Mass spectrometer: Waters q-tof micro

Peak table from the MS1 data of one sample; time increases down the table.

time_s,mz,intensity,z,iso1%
482,129.056,4.8e2,-,-
483,242.924,6.7e2,-,-
483,818.691,5.6e2,-,-
483,851.795,5.2e2,-,-
483,151.099,4.5e2,-,-
483,198.955,5.3e2,-,-
483,217.110,5.0e2,-,-
483,283.177,8.1e2,-,-
483,105.956,6.7e2,-,-
483,393.301,6.5e2,-,-
483,226.176,6.4e2,-,-
483,876.803,5.8e2,-,-
483,845.677,5.2e2,-,-
483,796.730,5.0e2,-,-
483,945.743,4.7e2,-,-
483,556.436,4.6e2,-,-
483,879.742,9.3e2,-,-
483,133.085,6.5e2,-,-
484,836.784,1.0e3,-,-
484,857.681,5.3e2,-,-
484,239.150,1.2e3,-,-
484,701.407,1.1e3,-,-
484,948.752,6.5e2,-,-
484,709.534,6.4e2,-,-
484,932.790,5.5e2,-,-
484,889.821,5.5e2,-,-
484,1078.960,8.0e2,-,-
484,858.730,6.0e2,-,-
484,150.029,5.6e2,-,-
484,896.711,8.0e2,-,-
484,120.983,6.2e2,-,-
484,851.780,5.2e2,-,-
484,973.766,5.1e2,-,-
484,100.113,6.2e2,-,-
484,377.318,5.6e2,-,-
484,614.494,5.5e2,-,-
484,817.662,5.4e2,-,-
484,407.340,4.8e2,-,-
484,107.967,4.6e2,-,-
485,838.775,7.1e2,-,-
485,614.480,5.9e2,-,-
485,707.488,7.4e2,-,-
485,686.447,7.4e2,-,-
485,931.789,6.6e2,-,-
485,932.772,6.4e2,-,-
485,926.810,6.2e2,-,-
485,482.409,5.5e2,-,-
485,637.471,5.3e2,-,-
485,947.749,9.7e2,-,-
485,833.690,8.1e2,-,-
485,512.417,8.1e2,-,-
485,482.401,7.8e2,-,-
485,103.963,7.5e2,-,-
485,709.511,6.4e2,-,-
485,884.720,6.0e2,-,-
485,178.159,5.0e2,-,-
485,889.805,5.0e2,-,-
485,468.386,5.2e2,-,-
486,877.797,6.7e2,-,-
486,931.762,6.6e2,-,-
486,556.437,5.3e2,-,-
486,874.772,5.3e2,-,-
486,430.918,7.4e2,-,-
486,796.760,5.9e2,-,-
486,327.382,4.8e2,-,-
486,862.788,9.3e2,-,-
486,848.772,8.3e2,-,-
486,686.437,6.7e2,-,-
486,89.060,5.5e2,-,-
486,304.299,5.1e2,-,-
486,421.343,5.3e2,-,-
487,863.784,1.1e3,-,-
487,707.489,1.1e3,-,-
487,723.506,7.9e2,-,-
487,948.737,4.7e2,-,-
487,909.731,5.5e2,1,81
488,816.732,8.5e2,-,-
488,526.427,8.3e2,-,-
488,702.414,7.3e2,-,-
488,817.722,6.6e2,-,-
488,893.770,5.6e2,-,-
488,851.803,5.2e2,-,-
488,884.726,1.2e3,-,-
488,339.346,9.1e2,-,-
488,133.069,7.4e2,-,-
488,226.178,5.2e2,-,-
488,811.743,9.1e2,1,64
488,267.967,8.3e2,-,-
488,279.092,7.6e2,-,-
488,975.762,6.3e2,-,-
488,947.759,9.3e2,-,-
488,665.453,7.3e2,-,-
488,816.698,7.1e2,-,-
488,151.096,6.6e2,-,-
488,864.796,6.1e2,-,-
488,139.122,5.5e2,-,-
488,496.428,5.4e2,-,-
488,954.848,5.2e2,-,-
489,269.967,1.0e3,-,-
489,219.178,8.6e2,-,-
489,468.399,5.2e2,-,-
489,215.125,5.0e2,-,-
489,868.745,7.8e2,-,-
489,824.768,7.1e2,-,-
489,736.534,5.3e2,-,-
489,952.821,4.9e2,-,-
489,845.716,7.9e2,-,-
489,393.297,7.5e2,-,-
489,164.011,7.3e2,-,-
489,931.777,6.1e2,1,89
489,217.103,5.8e2,-,-
489,240.229,5.0e2,-,-
489,948.761,7.6e2,-,-
489,708.513,1.2e3,-,-
489,867.744,1.1e3,-,-
490,723.521,5.6e2,-,-
490,133.066,5.4e2,-,-
490,216.922,4.9e2,-,-
490,239.148,1.2e3,-,-
490,430.913,6.6e2,-,-
490,867.729,6.5e2,1,80
490,556.432,4.9e2,-,-
490,220.934,9.9e2,-,-
490,931.790,8.5e2,-,-
490,736.541,8.0e2,1,46
490,926.804,7.5e2,-,-
490,192.888,7.2e2,-,-
490,865.813,5.8e2,-,-
490,167.156,5.2e2,-,-
490,862.770,7.2e2,-,-
490,810.740,7.1e2,-,-
490,111.092,5.2e2,-,-
490,876.814,5.1e2,-,-
490,948.731,5.0e2,-,-
490,570.457,8.3e2,-,-
490,825.762,6.7e2,-,-
490,217.105,5.4e2,-,-
490,327.202,5.2e2,-,-
490,909.731,5.1e2,-,-
490,171.150,4.7e2,-,-
490,258.149,4.6e2,-,-
491,242.924,7.2e2,-,-
491,905.754,6.7e2,-,-
491,922.725,6.2e2,-,-
491,905.777,5.0e2,-,-
491,84.963,6.5e2,-,-
491,900.804,6.2e2,-,-
491,830.728,5.5e2,-,-
491,181.036,1.2e3,-,-
491,267.970,1.0e3,-,-
491,921.733,7.8e2,1,86
492,701.409,1.0e3,-,-
492,279.091,9.0e2,-,-
492,723.512,6.8e2,-,-
492,556.441,5.5e2,-,-
492,841.739,7.1e2,-,-
492,665.468,5.9e2,-,-
492,526.436,6.4e2,-,-
492,830.714,4.8e2,-,-
492,264.928,4.6e2,-,-
492,195.132,6.0e2,-,-
492,321.313,6.0e2,-,-
492,685.427,8.7e2,-,-
492,890.828,6.3e2,-,-
492,111.044,4.8e2,-,-
493,135.084,9.5e2,-,-
493,279.096,7.8e2,-,-
493,931.828,5.5e2,-,-
493,658.509,4.5e2,-,-
493,930.841,1.2e3,-,-
493,944.858,9.8e2,1,83
493,421.349,6.3e2,-,-
493,130.970,4.7e2,-,-
493,239.151,1.2e3,-,-
493,362.932,7.3e2,-,-
493,872.714,7.2e2,-,-
493,89.059,5.9e2,-,-
493,929.846,4.9e2,-,-
494,931.857,6.3e2,-,-
494,217.108,6.2e2,-,-
494,1034.946,5.8e2,-,-
494,960.821,4.7e2,-,-
494,883.749,1.1e3,1,38
494,393.308,5.9e2,-,-
494,707.487,5.2e2,-,-
494,879.837,8.0e2,-,-
494,327.200,7.0e2,-,-
494,178.161,5.8e2,-,-
494,929.814,5.2e2,-,-
495,883.773,8.3e2,-,-
495,701.398,7.4e2,-,-
495,831.725,6.8e2,-,-
495,900.775,4.8e2,-,-
495,100.113,5.9e2,-,-
495,130.967,4.7e2,-,-
495,198.960,5.5e2,-,-
495,892.828,9.9e2,-,-
495,339.345,8.4e2,-,-
495,570.461,8.0e2,-,-
495,866.815,7.1e2,-,-
